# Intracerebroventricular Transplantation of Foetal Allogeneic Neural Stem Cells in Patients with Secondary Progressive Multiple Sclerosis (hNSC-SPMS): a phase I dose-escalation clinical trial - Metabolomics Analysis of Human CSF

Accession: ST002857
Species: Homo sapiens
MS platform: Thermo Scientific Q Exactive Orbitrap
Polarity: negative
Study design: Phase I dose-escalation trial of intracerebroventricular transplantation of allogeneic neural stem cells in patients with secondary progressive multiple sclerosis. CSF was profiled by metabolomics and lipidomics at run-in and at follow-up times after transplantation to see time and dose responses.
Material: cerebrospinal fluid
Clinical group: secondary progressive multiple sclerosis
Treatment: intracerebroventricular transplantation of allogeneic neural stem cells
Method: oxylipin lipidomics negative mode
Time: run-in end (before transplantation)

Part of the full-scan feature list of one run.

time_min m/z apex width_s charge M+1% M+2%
3.73 573.365 4.7e4 4 - - -
3.73 284.974 4.6e4 2 - - -
3.73 361.063 4.6e4 2 - - -
3.73 253.217 4.3e4 5 - - -
3.73 316.057 3.5e4 1 - - -
3.73 548.090 3.3e4 2 - - -
3.73 127.039 3.0e4 10 - - -
3.73 283.995 2.6e4 2 - - -
3.74 221.154 1.7e5 2 1 15 -
3.74 351.035 1.3e5 4 1 25 42
3.74 361.164 1.0e5 2 1 26 -
3.74 626.107 6.1e4 3 - - -
3.74 551.148 4.6e4 25 - - -
3.74 118.926 3.9e4 25 - - -
3.74 220.147 3.7e4 2 - - -
3.74 411.001 2.8e4 2 - - -
3.74 401.254 2.4e4 11 - - -
3.74 351.135 2.2e4 1 - - -
3.75 236.105 2.0e5 2 1 15 -
3.75 309.084 4.6e4 4 - - -
3.75 401.182 4.2e4 2 - - -
3.75 431.265 3.6e4 2 - - -
3.75 431.229 3.0e4 3 - - -
3.76 705.329 3.2e5 3 1 44 11
3.76 695.300 3.9e4 2 - - -
3.76 263.165 2.9e4 2 - - -
3.76 237.044 7.6e4 4 - - -
3.76 467.265 5.9e4 2 - - -
3.77 257.176 2.4e5 2 1 15 -
3.77 237.116 6.9e4 2 - - -
3.77 253.075 5.5e4 3 - - -
3.77 279.158 4.0e4 3 - - -
3.77 438.214 3.4e4 2 - - -
3.77 331.249 2.2e4 4 - - -
3.78 445.296 7.5e4 3 1 39 -
3.78 315.181 3.8e4 6 - - -
3.78 295.154 2.6e4 6 - - -
3.78 251.165 2.2e4 2 - - -
3.78 127.039 2.4e4 5 - - -
3.78 197.118 2.2e4 33 - - -
3.79 187.133 1.2e5 4 - - -
3.80 343.213 1.9e5 2 1 15 -
3.80 327.164 6.2e4 2 - - -
3.80 365.195 3.8e4 2 - - -
3.80 431.219 3.6e4 2 - - -
3.80 253.144 2.2e4 26 - - -
3.80 115.919 2.4e5 56 - - -
3.80 341.233 3.3e4 6 - - -
3.81 222.682 5.0e4 2 - - -
3.82 285.134 1.5e5 3 1 16 -
3.82 431.265 3.9e4 2 - - -
3.82 211.061 3.8e4 2 - - -
3.82 249.113 2.4e4 10 - - -
3.82 411.239 3.7e4 2 - - -
3.83 376.024 8.1e4 2 - - -
3.83 411.001 3.4e4 2 - - -
3.83 761.355 2.5e4 5 - - -
3.83 425.054 9.6e4 2 - - -
3.83 427.050 5.2e4 2 - - -
3.83 365.035 4.3e4 2 - - -
3.83 439.153 3.6e4 16 - - -
3.83 299.186 2.7e4 6 - - -
3.84 243.196 1.2e5 3 1 16 -
3.84 222.678 4.5e4 3 - - -
3.84 449.276 3.9e4 3 - - -
3.85 195.014 3.0e5 2 - - -
3.85 168.019 2.3e5 2 - - -
3.85 431.033 2.3e5 2 1 33 22
3.85 389.077 2.2e5 3 1 30 21
3.85 483.998 1.9e5 3 1 24 11
3.85 209.067 1.9e5 3 - - -
3.85 150.988 1.7e5 2 - - -
3.85 384.990 1.3e5 3 1 22 12
3.85 288.062 1.1e5 2 1 19 -
3.85 384.950 7.2e4 3 - - -
3.85 285.567 6.8e4 3 - - -
3.85 624.049 6.5e4 3 1 43 31
3.85 382.949 6.0e4 3 - - -
3.85 289.059 5.8e4 2 - - -
3.85 211.046 5.5e4 3 - - -
3.85 449.043 5.5e4 2 1 44 -
3.85 311.223 5.3e4 13 - - -
3.85 329.092 5.2e4 2 - - -
3.85 387.988 5.2e4 2 - - -
3.85 495.264 4.7e4 2 - - -
3.85 378.951 4.5e4 3 - - -
3.85 381.950 4.5e4 3 - - -
3.85 353.041 4.4e4 3 - - -
3.85 435.082 4.3e4 3 - - -
3.85 495.300 3.9e4 2 - - -
3.85 394.296 3.1e4 1 - - -
3.85 152.967 2.4e4 3 - - -
3.85 168.999 2.4e4 2 - - -
3.85 226.011 2.3e4 3 - - -
3.85 287.223 2.2e4 4 - - -
3.85 275.037 1.2e5 3 - - -
3.85 137.026 7.7e4 3 - - -
3.85 241.181 6.9e4 52 - - -
3.85 283.264 6.0e4 34 1 19 -
3.85 277.034 5.8e4 3 - - -
3.85 323.184 5.0e4 3 - - -
3.85 383.950 4.0e4 3 - - -
3.85 227.201 3.6e4 6 - - -
3.85 380.949 3.3e4 3 - - -
3.85 226.987 2.8e4 3 - - -
3.85 386.953 2.6e4 2 - - -
3.85 375.035 2.3e4 2 - - -
3.85 269.176 2.3e4 23 - - -
3.85 213.025 2.2e4 6 - - -
3.86 467.280 7.0e4 2 - - -
3.86 243.018 3.2e4 3 - - -
3.87 316.057 2.4e5 2 - - -
3.87 317.054 1.8e5 3 1 13 -
3.87 351.035 9.1e4 3 1 25 41
3.87 267.124 6.4e4 2 - - -
3.87 201.149 6.2e4 4 - - -
3.87 429.988 3.4e4 5 - - -
3.87 401.993 2.9e4 4 - - -
3.87 433.012 2.7e4 12 - - -
3.87 253.181 2.4e4 6 - - -
3.87 447.064 1.7e5 6 - - -
3.87 501.052 4.8e4 2 1 32 56
3.87 444.040 3.9e4 4 - - -
3.87 341.180 3.7e4 4 - - -
3.87 327.218 3.3e4 10 - - -
3.87 127.037 2.3e4 8 - - -
3.88 273.171 4.7e4 3 - - -
3.88 377.258 1.3e5 2 1 21 29
3.88 241.144 1.0e5 5 - - -
3.88 343.297 6.9e4 2 - - -
3.88 197.154 4.8e4 4 - - -
3.88 431.313 4.2e4 2 - - -
3.88 455.275 3.2e4 2 - - -
3.88 341.281 2.6e4 2 - - -
3.88 585.286 2.5e4 3 - - -
3.88 325.202 2.4e4 9 - - -
3.88 393.105 2.4e4 11 - - -
3.89 375.025 3.0e5 3 1 29 17
3.89 386.292 4.6e4 2 - - -
3.89 573.365 2.6e4 3 - - -
3.90 431.184 2.9e5 2 1 21 -
3.90 357.014 2.8e5 3 1 29 17
3.90 285.134 8.0e4 3 - - -
3.90 211.061 6.6e4 3 - - -
3.90 311.063 6.3e4 3 - - -
3.90 421.157 4.0e4 1 - - -
3.90 487.255 3.9e4 1 - - -
3.90 359.244 3.8e4 2 - - -
3.91 302.005 2.0e5 2 - - -
3.91 303.003 1.5e5 2 - - -
3.91 249.978 8.2e4 9 - - -
3.91 228.966 7.8e4 2 - - -
3.91 368.993 7.6e4 2 - - -
3.91 481.088 4.4e4 2 - - -
3.91 479.961 2.7e4 1 - - -
3.91 181.159 2.7e4 7 - - -
3.91 271.013 2.6e4 3 - - -
3.92 365.035 3.3e5 2 1 23 14
3.92 427.033 1.6e5 2 1 33 48
3.92 150.988 1.5e5 3 - - -
3.92 150.008 1.3e5 4 - - -
3.92 375.060 1.0e5 2 - - -
3.92 439.053 1.0e5 2 1 28 -
3.92 240.064 9.3e4 2 - - -
3.92 437.061 8.9e4 2 1 39 -
3.92 223.375 7.2e4 6 - - -
3.92 249.149 6.5e4 2 - - -
3.92 225.149 5.5e4 8 - - -
3.92 429.047 5.3e4 2 - - -
3.92 222.679 5.1e4 4 - - -
3.92 235.007 4.9e4 3 - - -
3.92 371.813 4.8e4 2 - - -
3.92 477.965 4.8e4 2 - - -
3.92 211.046 4.0e4 3 - - -
3.92 239.446 3.7e4 7 - - -
3.92 487.993 3.1e4 1 - - -
3.92 444.996 3.0e4 2 - - -
3.92 343.053 2.9e4 4 - - -
3.92 238.672 2.8e4 4 - - -
3.92 311.133 2.7e4 2 - - -
3.92 419.051 2.5e4 9 - - -
3.92 355.006 2.2e4 1 - - -
3.92 151.005 7.6e4 3 - - -
3.92 150.012 4.3e4 3 - - -
3.93 283.155 1.2e5 2 - - -
3.93 448.064 6.2e4 6 - - -
3.93 435.082 5.6e4 2 1 32 -
3.93 479.108 4.8e4 3 1 37 -
3.93 291.110 2.4e4 2 - - -
3.93 431.033 2.9e5 3 1 33 22
3.93 282.995 1.4e5 3 - - -
3.93 335.003 1.0e5 2 1 19 45
3.93 302.022 9.4e4 2 - - -
3.93 229.144 6.8e4 4 - - -
3.93 449.062 4.7e4 6 - - -
3.93 571.166 3.9e4 2 - - -
3.93 303.020 3.4e4 2 - - -
3.93 283.994 2.3e4 5 - - -
3.94 527.021 2.3e5 2 1 44 31
3.94 320.190 1.5e5 2 1 17 -
